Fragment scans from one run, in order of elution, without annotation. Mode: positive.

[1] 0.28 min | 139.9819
56.9432 [4] | 57.0707 [2] |
57.9353 [12] | 58.9336 [3] |
59.9308 [8] | 67.0546 [5] |
72.9375 [15] | 74.0967 [20] |
80.9453 [12] | 81.0708 [3] |
90.9477 [10] | 95.0494 [5] |
95.0856 [10] | 97.0659 [3] |
98.9564 [5] | 98.9625 [7] |
100.9579 [4] | 108.9596 [2] |
111.9698 [4] | 112.0760 [4] |
112.9684 [3] | 113.9639 [42] |
114.9578 [3] | 115.9654 [10] |
115.9716 [3] | 116.9673 [96] |
116.9735 [100] | 117.9605 [8] |
117.9705 [12] | 117.9810 [6] |
118.9678 [47] | 122.0616 [3] |
125.9741 [4] | 131.9746 [20] |
132.9687 [3] | 139.9845 [54]

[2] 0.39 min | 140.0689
55.9352 [3] | 56.9426 [8] |
57.0707 [4] | 59.9311 [2] |
67.0551 [4] | 69.0707 [2] |
70.0658 [3] | 72.9374 [21] |
74.0967 [28] | 80.9452 [10] |
81.0708 [2] | 90.9477 [16] |
94.0660 [5] | 95.0499 [2] |
95.0856 [11] | 96.0452 [2] |
97.0656 [2] | 98.0613 [4] |
98.9566 [4] | 100.0402 [2] |
108.9595 [4] | 111.9696 [4] |
112.0770 [5] | 112.9677 [2] |
113.9638 [66] | 114.0910 [2] |
115.9715 [2] | 116.9676 [100] |
117.9662 [11] | 118.9686 [14] |
122.0617 [4] | 123.0818 [3] |
128.9521 [3] | 130.9832 [5] |
131.9745 [35] | 140.0686 [62]

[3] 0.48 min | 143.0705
62.9294 [12] | 80.9393 [1] |
84.9598 [32] | 98.0600 [2] |
98.0965 [4] | 102.9703 [7] |
103.9556 [9] | 116.9722 [2] |
118.0651 [2] | 120.9810 [4] |
121.9663 [100] | 122.0194 [24] |
122.9700 [2]

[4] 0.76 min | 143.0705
62.9294 [12] | 64.9276 [3] |
84.9598 [18] | 97.0084 [1] |
98.0601 [2] | 98.0975 [2] |
100.0767 [1] | 100.1133 [1] |
102.9703 [5] | 103.9556 [8] |
105.9538 [2] | 118.0653 [4] |
120.9810 [3] | 121.9663 [100] |
122.0194 [24] | 122.9699 [2] |
123.9645 [26]

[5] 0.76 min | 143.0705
62.9294 [12] | 84.9598 [33] |
98.0600 [3] | 98.0964 [5] |
100.0758 [1] | 102.9703 [9] |
103.9556 [8] | 116.9722 [2] |
118.0653 [2] | 120.9809 [5] |
121.9663 [100] | 122.0193 [24] |
122.9698 [2]

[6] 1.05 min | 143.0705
56.9651 [1] | 62.9294 [12] |
84.9598 [33] | 97.0076 [1] |
98.0602 [3] | 98.0965 [4] |
100.0756 [1] | 102.9703 [8] |
103.9556 [8] | 116.9723 [2] |
118.0652 [2] | 120.9811 [3] |
121.9663 [100] | 122.0194 [22] |
122.9702 [1]

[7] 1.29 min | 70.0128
56.9653 [100] | 58.5051 [3] |
59.5218 [1] | 67.5102 [20]

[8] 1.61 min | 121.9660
56.9653 [19] | 62.9295 [19] |
64.9282 [3] | 67.0549 [2] |
70.0128 [11] | 79.0181 [100] |
79.0544 [6] | 80.9411 [1] |
80.9458 [3] | 81.0705 [3] |
88.0232 [75] | 93.0705 [1] |
95.0491 [65] | 96.0450 [1] |
97.0087 [3] | 97.0295 [4] |
100.0252 [1] | 103.9568 [3] |
105.0342 [1] | 105.0711 [3] |
116.9664 [6] | 117.9679 [1] |
121.9663 [42]

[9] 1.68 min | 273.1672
52.9062 [2] | 84.9606 [10] |
95.0858 [2] | 145.1027 [2] |
158.9297 [4] | 166.9968 [4] |
176.9397 [3] | 182.9925 [8] |
204.9351 [4] | 207.9750 [3] |
232.9280 [16] | 246.1180 [2] |
250.9427 [11] | 251.0919 [2] |
255.2130 [4] | 273.1668 [100]

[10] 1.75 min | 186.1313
55.9349 [16] | 61.0114 [17] |
62.9906 [5] | 75.0263 [14] |
77.0055 [7] | 79.0211 [46] |
81.0004 [8] | 83.0857 [6] |
84.9606 [2] | 88.0216 [6] |
90.9487 [9] | 93.0367 [51] |
95.0159 [29] | 96.9952 [4] |
105.9350 [13] | 107.0523 [12] |
113.9641 [3] | 118.9442 [3] |
119.9768 [3] | 121.0682 [5] |
123.9456 [16] | 127.0954 [3] |
128.9509 [14] | 135.0854 [3] |
135.9458 [7] | 136.9539 [5] |
145.1045 [19] | 146.9615 [11] |
153.9580 [5] | 163.1149 [100] |
163.9402 [23] | 164.1174 [11] |
164.9857 [5] | 165.1138 [2] |
181.1255 [7] | 181.9510 [18]

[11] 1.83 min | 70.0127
56.9653 [100] | 58.5051 [4] |
67.5102 [21]

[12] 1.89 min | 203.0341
55.9350 [6] | 58.0659 [4] |
65.9615 [3] | 84.0450 [4] |
84.9598 [100] | 85.1022 [3] |
87.9906 [3] | 88.9686 [3] |
102.9714 [21] | 126.0557 [9] |
128.9512 [11] | 133.9761 [9] |
138.0563 [8] | 139.9838 [22] |
143.9988 [22] | 146.9628 [9] |
161.0975 [8] | 162.0072 [86] |
162.1460 [4] | 163.0042 [19] |
163.9411 [8] | 167.8156 [4] |
176.9740 [17] | 180.0198 [8] |
181.9531 [5] | 184.1066 [5]

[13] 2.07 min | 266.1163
59.0498 [5] | 67.0549 [7] |
88.9543 [4] | 105.0345 [22] |
175.0015 [100] | 181.1031 [7] |
193.0143 [18] | 198.0193 [5] |
209.0986 [5] | 210.9259 [6] |
220.9065 [37] | 227.0627 [8] |
238.9200 [6] | 243.1001 [49] |
245.0693 [41] | 249.1592 [5] |
263.0822 [9] | 266.1153 [55]

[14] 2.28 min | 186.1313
55.9349 [1] | 61.0108 [30] |
62.0105 [2] | 62.9901 [9] |
71.0858 [2] | 75.0263 [23] |
76.0259 [1] | 77.0055 [11] |
79.0212 [59] | 80.0206 [3] |
81.0004 [8] | 81.0180 [2] |
83.0856 [4] | 88.0216 [1] |
89.0417 [2] | 93.0367 [56] |
94.0354 [3] | 95.0159 [32] |
96.0149 [2] | 96.9952 [5] |
97.0316 [1] | 107.0523 [14] |
117.0732 [2] | 121.0681 [6] |
127.0938 [4] | 135.0838 [2] |
145.1045 [23] | 146.1068 [3] |
163.1149 [100] | 163.9406 [1] |
164.1173 [13] | 165.1106 [2] |
181.1256 [5] | 186.1316 [2]

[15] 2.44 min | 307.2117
59.0496 [16] | 69.0705 [2] |
81.0706 [2] | 93.0710 [2] |
95.0864 [3] | 97.0662 [1] |
101.0550 [2] | 101.0610 [8] |
111.0816 [2] | 113.0614 [2] |
117.0922 [3] | 123.1184 [2] |
153.0059 [14] | 155.0192 [19] |
171.0141 [100] | 172.0031 [2] |
172.0166 [11] | 173.0120 [3] |
182.0234 [2] | 192.9672 [2] |
220.9083 [6] | 221.1050 [3] |
223.1219 [12] | 239.1129 [36] |
240.1186 [7] | 246.8041 [2] |
261.0664 [2] | 266.1194 [3] |
291.1997 [2] | 302.0450 [2] |
307.2133 [23]

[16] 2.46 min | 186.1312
61.0108 [39] | 62.0104 [3] |
62.9901 [10] | 71.0858 [2] |
75.0263 [26] | 76.0259 [2] |
77.0055 [12] | 79.0211 [52] |
80.0206 [3] | 81.0004 [6] |
81.0180 [1] | 83.0856 [4] |
89.0417 [2] | 93.0367 [54] |
94.0356 [3] | 95.0159 [26] |
96.0149 [2] | 96.9952 [3] |
107.0523 [14] | 117.0733 [2] |
121.0680 [6] | 127.0939 [4] |
135.0839 [2] | 145.1045 [24] |
146.1065 [3] | 163.1149 [100] |
164.1172 [12] | 165.1106 [3] |
181.1255 [6] | 186.1310 [1]

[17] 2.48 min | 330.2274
137.0106 [2] | 153.0034 [12] |
154.0053 [1] | 155.0191 [16] |
156.0201 [2] | 170.9935 [4] |
171.0140 [100] | 172.0165 [12] |
173.0139 [4] | 221.1059 [6] |
223.1182 [10] | 224.1218 [1] |
239.0905 [2] | 239.1128 [36] |
240.1142 [8] | 241.1146 [3] |
289.2044 [1] | 307.2109 [20] |
308.2132 [7] | 309.2144 [1]

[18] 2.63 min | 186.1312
55.9348 [2] | 61.0108 [21] |
62.9900 [6] | 71.0857 [3] |
75.0263 [16] | 77.0055 [8] |
79.0211 [58] | 80.0206 [3] |
81.0004 [10] | 81.0179 [2] |
83.0856 [4] | 88.0215 [3] |
89.0417 [2] | 93.0366 [59] |
94.0355 [3] | 95.0159 [34] |
96.0150 [2] | 96.9952 [5] |
107.0523 [14] | 111.0472 [2] |
117.0731 [2] | 121.0680 [5] |
123.9455 [2] | 127.0938 [3] |
135.0836 [2] | 145.1044 [20] |
146.1073 [3] | 146.9613 [1] |
163.1148 [100] | 163.9401 [3] |
164.1172 [13] | 164.9832 [2] |
165.1105 [3] | 181.1254 [6] |
181.9508 [3] | 186.1311 [2]

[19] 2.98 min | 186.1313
55.9350 [6] | 57.0708 [2] |
61.0108 [20] | 62.9901 [7] |
69.0705 [2] | 71.0864 [3] |
75.0263 [15] | 77.0055 [9] |
79.0212 [51] | 80.0213 [3] |
81.0004 [9] | 83.0857 [6] |
84.9597 [4] | 88.0215 [8] |
90.9486 [3] | 93.0367 [54] |
95.0159 [30] | 96.9961 [4] |
105.9359 [4] | 107.0523 [13] |
119.9765 [3] | 121.0681 [6] |
121.9664 [5] | 123.9455 [6] |
123.9658 [3] | 126.0564 [3] |
128.9524 [4] | 145.1045 [21] |
146.9633 [4] | 163.1149 [100] |
163.9405 [7] | 164.1172 [14] |
164.9835 [7] | 181.1254 [5] |
181.9535 [5] | 186.1336 [3]

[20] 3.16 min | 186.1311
55.9349 [7] | 61.0108 [19] |
62.9901 [7] | 67.0551 [2] |
69.0707 [4] | 75.0263 [17] |
77.0056 [10] | 79.0212 [52] |
81.0005 [9] | 83.0858 [10] |
84.9606 [5] | 88.0217 [12] |
90.9486 [4] | 93.0367 [63] |
95.0160 [34] | 96.0165 [2] |
96.9962 [4] | 105.9359 [5] |
107.0524 [12] | 119.9765 [2] |
121.0695 [6] | 121.9663 [8] |
123.9457 [7] | 123.9661 [4] |
126.0560 [3] | 127.0948 [2] |
128.9526 [4] | 144.9832 [3] |
145.1044 [22] | 146.9636 [6] |
163.1149 [100] | 163.9402 [10] |
164.1172 [14] | 164.9859 [11] |
181.1257 [7] | 181.9537 [6]

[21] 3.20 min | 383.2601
52.9939 [1] | 59.0501 [3] |
87.0448 [2] | 307.0958 [1] |
326.9317 [2] | 366.2560 [1] |
383.2595 [100]

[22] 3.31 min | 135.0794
52.0187 [2] | 53.0266 [1] |
54.0343 [2] | 56.0374 [2] |
64.9276 [2] | 66.0342 [1] |
67.0295 [2] | 67.0419 [2] |
68.0498 [7] | 69.0213 [3] |
81.0449 [2] | 82.0527 [2] |
83.0240 [3] | 84.0320 [10] |
91.0543 [5] | 93.0448 [100] |
94.0527 [78] | 95.0557 [3] |
95.0607 [16] | 96.0685 [3] |
107.0604 [2] | 107.0856 [3] |
108.0682 [5] | 109.0398 [1] |
109.0765 [5] | 110.0714 [2] |
111.0556 [2] | 120.0557 [2] |
123.9647 [3] | 135.0796 [71]

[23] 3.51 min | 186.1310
55.9348 [10] | 57.0706 [3] |
61.0108 [22] | 62.9906 [8] |
75.0263 [14] | 77.0056 [9] |
79.0211 [59] | 81.0004 [10] |
83.0857 [10] | 84.9599 [12] |
88.0216 [19] | 90.9485 [6] |
93.0367 [58] | 95.0159 [37] |
96.9961 [5] | 105.9359 [7] |
107.0524 [14] | 116.9531 [6] |
118.9687 [6] | 119.9753 [9] |
121.0688 [4] | 121.9663 [21] |
122.9621 [4] | 123.9470 [9] |
123.9661 [10] | 126.0560 [4] |
128.9525 [8] | 134.9637 [5] |
145.1044 [22] | 146.9633 [6] |
163.1148 [100] | 163.9404 [14] |
164.1171 [14] | 164.9855 [28] |
181.1284 [7] | 181.9506 [12]

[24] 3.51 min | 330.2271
55.0550 [2] | 57.0706 [5] |
81.0705 [7] | 85.0656 [4] |
85.1018 [2] | 95.0113 [2] |
95.0167 [13] | 95.0497 [2] |
95.0862 [8] | 97.0136 [3] |
97.1019 [3] | 98.9848 [4] |
107.0867 [3] | 137.0098 [3] |
149.0620 [10] | 153.0056 [10] |
154.0044 [3] | 154.8010 [2] |
155.0192 [17] | 171.0141 [100] |
172.0163 [12] | 223.0640 [15] |
223.1217 [11] | 225.0463 [5] |
239.1129 [42] | 240.1179 [5] |
279.2352 [3] | 299.0660 [4] |
307.2104 [28] | 308.2174 [5] |
308.9046 [3] | 314.0866 [3]

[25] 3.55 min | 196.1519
57.0706 [2] | 61.0108 [7] |
62.9901 [4] | 73.0477 [6] |
75.0267 [3] | 77.0060 [2] |
79.0212 [8] | 81.0004 [5] |
81.0700 [16] | 83.0862 [2] |
89.0426 [3] | 91.0574 [100] |
92.0574 [3] | 92.0620 [3] |
93.0366 [7] | 95.0157 [5] |
95.0491 [5] | 95.0864 [3] |
105.0731 [15] | 107.0523 [19] |
109.0687 [2] | 109.1025 [3] |
113.9638 [11] | 117.0741 [2] |
126.9732 [1] | 131.9746 [5] |
145.1046 [5] | 149.9615 [4] |
151.1500 [2] | 167.0725 [3] |
168.0756 [2] | 172.9801 [3] |
173.1358 [45] | 174.1378 [7] |
191.1480 [2] | 196.1545 [4]

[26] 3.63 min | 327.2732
55.0551 [1] | 57.0705 [1] |
69.0706 [2] | 71.0865 [4] |
77.0056 [14] | 81.0706 [2] |
83.0858 [2] | 95.0160 [100] |
95.0865 [5] | 96.0164 [5] |
97.1022 [3] | 98.9843 [11] |
109.1020 [2] | 113.0278 [4] |
118.0326 [1] | 123.1177 [2] |
309.2636 [1] | 327.2715 [22]

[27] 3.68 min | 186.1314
55.9349 [11] | 61.0109 [21] |
62.9906 [8] | 71.0862 [3] |
75.0263 [15] | 77.0062 [8] |
79.0212 [50] | 81.0011 [8] |
83.0865 [10] | 84.9599 [12] |
88.0216 [21] | 90.9486 [7] |
93.0367 [51] | 95.0159 [32] |
96.9956 [5] | 105.9355 [3] |
107.0526 [13] | 118.9690 [7] |
119.9769 [11] | 121.0694 [3] |
121.9664 [28] | 123.9470 [10] |
123.9648 [14] | 126.0565 [7] |
128.9525 [8] | 135.9468 [3] |
145.1048 [22] | 146.9633 [6] |
163.1149 [100] | 163.9426 [13] |
163.9903 [6] | 164.1171 [14] |
164.9832 [38] | 181.1279 [7] |
181.9534 [10] | 186.1328 [4]

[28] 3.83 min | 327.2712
57.0707 [1] | 67.0549 [2] |
69.0708 [3] | 71.0863 [2] |
77.0056 [14] | 81.0701 [5] |
83.0865 [4] | 95.0160 [100] |
95.0866 [4] | 96.0165 [6] |
97.0138 [3] | 97.1021 [3] |
98.9853 [6] | 111.1176 [1] |
113.0279 [5] | 117.0381 [1] |
123.1183 [1] | 310.3119 [1]

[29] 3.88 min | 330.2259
53.9294 [1] | 57.0705 [2] |
69.0707 [1] | 71.0864 [2] |
81.0706 [3] | 83.0863 [2] |
95.0159 [10] | 95.0497 [2] |
95.0866 [2] | 96.0161 [2] |
97.0138 [2] | 109.1022 [2] |
149.0609 [2] | 153.0035 [11] |
155.0193 [17] | 171.0141 [100] |
172.0165 [12] | 173.0136 [5] |
221.1053 [3] | 223.1180 [10] |
239.0912 [2] | 239.1129 [47] |
240.1146 [9] | 241.1122 [3] |
307.2112 [19] | 308.2185 [8] |
309.2168 [3]

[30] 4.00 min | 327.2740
67.0550 [1] | 69.0707 [3] |
77.0055 [12] | 81.0708 [3] |
83.0864 [3] | 95.0160 [100] |
95.0866 [4] | 96.0164 [5] |
97.0139 [3] | 97.1013 [5] |
98.9842 [5] | 109.0326 [1] |
109.1024 [2] | 113.0266 [5] |
309.2645 [2] | 310.3101 [7] |
311.3182 [2] | 327.2737 [21]

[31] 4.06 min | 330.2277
57.0708 [1] | 67.0551 [1] |
69.0706 [1] | 71.0862 [1] |
74.0275 [1] | 77.0061 [1] |
81.0707 [2] | 83.0865 [1] |
85.0658 [1] | 95.0160 [15] |
95.0864 [2] | 97.0136 [2] |
149.0617 [5] | 153.0037 [11] |
155.0192 [15] | 156.0205 [1] |
171.0141 [100] | 172.0166 [12] |
173.0124 [2] | 221.1061 [6] |
222.1072 [1] | 223.1183 [10] |
224.1225 [2] | 239.0914 [2] |
239.1129 [40] | 240.1140 [8] |
241.1134 [2] | 289.2069 [1] |
307.2112 [19] | 308.2135 [7] |
308.9020 [1]

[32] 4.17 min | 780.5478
57.0708 [1] | 60.0816 [2] |
67.0552 [1] | 86.0965 [22] |
87.1005 [1] | 95.0863 [2] |
125.0016 [5] | 146.9820 [24] |
184.0736 [100] | 185.0803 [4] |
597.4919 [1] | 598.4977 [1] |
625.9489 [1]

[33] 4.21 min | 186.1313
55.9353 [15] | 57.0706 [5] |
61.0113 [17] | 75.0264 [18] |
77.0060 [6] | 79.0212 [64] |
81.0011 [6] | 83.0864 [12] |
84.9599 [22] | 88.0216 [35] |
90.9482 [5] | 93.0367 [76] |
95.0160 [37] | 102.9711 [5] |
105.9351 [7] | 107.0534 [16] |
116.9531 [11] | 117.9604 [10] |
118.9688 [12] | 119.9754 [19] |
121.9664 [66] | 122.9631 [5] |
123.9467 [6] | 123.9647 [35] |
128.9524 [13] | 134.9635 [8] |
144.9838 [13] | 145.1046 [26] |
146.9632 [11] | 163.1149 [100] |
163.9424 [20] | 163.9665 [6] |
164.1195 [12] | 164.9856 [41] |
181.1281 [11] | 181.9536 [12]

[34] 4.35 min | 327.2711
55.0548 [1] | 57.0704 [3] |
67.0545 [2] | 69.0703 [3] |
71.0858 [3] | 77.0056 [12] |
81.0701 [4] | 83.0856 [4] |
85.1012 [2] | 95.0160 [100] |
95.0856 [5] | 96.0152 [5] |
97.0127 [3] | 97.1012 [5] |
98.9843 [2] | 109.0318 [2] |
109.1013 [2] | 111.1170 [2] |
113.0265 [5] | 123.1172 [1] |
310.3103 [3] | 327.2717 [24]

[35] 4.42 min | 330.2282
57.0706 [2] | 69.0705 [1] |
71.0860 [2] | 83.0862 [1] |
95.0159 [5] | 95.0860 [2] |
97.0129 [4] | 97.1020 [1] |
111.1182 [1] | 137.0102 [2] |
149.0620 [3] | 153.0036 [11] |
155.0192 [18] | 156.0203 [2] |
170.9937 [4] | 171.0141 [100] |
172.0166 [12] | 172.9987 [1] |
173.0134 [4] | 221.1061 [5] |
223.1178 [8] | 239.0914 [2] |
239.1129 [35] | 240.1153 [8] |
241.1155 [1] | 289.2049 [1] |
307.2115 [19] | 308.2135 [5]

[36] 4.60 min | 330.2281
95.0170 [3] | 97.0135 [2] |
137.0103 [2] | 149.0616 [3] |
153.0035 [11] | 155.0193 [18] |
156.0208 [2] | 170.9938 [4] |
171.0141 [100] | 172.0167 [11] |
172.9973 [1] | 173.0138 [4] |
221.1030 [5] | 223.1181 [9] |
224.1234 [3] | 239.0915 [2] |
239.1130 [35] | 240.1184 [7] |
241.1152 [2] | 289.2062 [2] |
307.2111 [19] | 308.2128 [6] |
309.2139 [2]

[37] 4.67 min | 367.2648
57.0204 [2] | 57.0708 [2] |
59.0497 [2] | 81.0708 [2] |
83.0865 [3] | 83.9834 [2] |
95.0867 [3] | 135.8693 [2] |
141.9934 [2] | 142.8465 [2] |
183.1873 [3] | 211.7635 [2] |
234.0834 [2] | 304.9054 [2] |
337.3830 [3] | 349.3249 [3] |
367.2642 [100]

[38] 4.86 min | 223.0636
57.0708 [5] | 72.0454 [10] |
72.9380 [3] | 79.0549 [4] |
91.0587 [3] | 95.0863 [3] |
102.9490 [3] | 109.1023 [4] |
113.9639 [51] | 114.9490 [5] |
119.0508 [5] | 124.0886 [4] |
125.0725 [5] | 131.9749 [23] |
132.9608 [14] | 137.9662 [16] |
141.9588 [37] | 149.0247 [3] |
153.9602 [4] | 155.9749 [100] |
156.9839 [37] | 159.9478 [4] |
159.9715 [61] | 163.0404 [4] |
163.0775 [3] | 165.0571 [10] |
174.9933 [24] | 177.9567 [66] |
178.1254 [3] | 178.9595 [4] |
182.9648 [4] | 193.0077 [3] |
200.9729 [97] | 201.9768 [13] |
207.0339 [3] | 223.0673 [37]

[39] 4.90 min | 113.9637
68.0497 [2] | 69.0702 [3] |
70.0291 [4] | 70.0655 [1] |
71.0294 [9] | 72.0281 [2] |
72.9374 [16] | 80.0345 [2] |
81.9960 [8] | 82.9944 [6] |
86.0601 [2] | 90.0009 [3] |
90.9478 [9] | 91.0012 [100] |
91.0573 [1] | 91.9996 [60] |
92.9989 [5] | 96.0082 [3] |
99.0061 [3] | 100.0064 [11] |
101.0051 [6] | 108.9584 [2] |
113.9639 [2]

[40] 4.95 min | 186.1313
55.9352 [5] | 61.0114 [12] |
62.9297 [6] | 75.0270 [9] |
77.0061 [5] | 79.0213 [34] |
81.0012 [9] | 83.0865 [13] |
88.0217 [34] | 93.0367 [30] |
95.0169 [20] | 107.0534 [4] |
116.9533 [17] | 117.9601 [6] |
118.9677 [18] | 119.9755 [41] |
121.9664 [100] | 123.0816 [4] |
123.9647 [56] | 126.0563 [5] |
134.9551 [4] | 134.9646 [15] |
135.9720 [4] | 144.0673 [4] |
144.9823 [19] | 145.1063 [13] |
146.9804 [17] | 163.1150 [69] |
163.9419 [5] | 163.9671 [12] |
163.9895 [4] | 164.1196 [5] |
164.9859 [25] | 165.0094 [4] |
181.1282 [4] | 186.1314 [4]

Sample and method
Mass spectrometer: Q-Exactive
Study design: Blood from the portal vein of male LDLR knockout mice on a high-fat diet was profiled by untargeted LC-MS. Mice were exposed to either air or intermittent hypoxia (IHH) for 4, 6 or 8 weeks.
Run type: blank
Method: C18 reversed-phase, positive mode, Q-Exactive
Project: Mouse Blood Metabolites
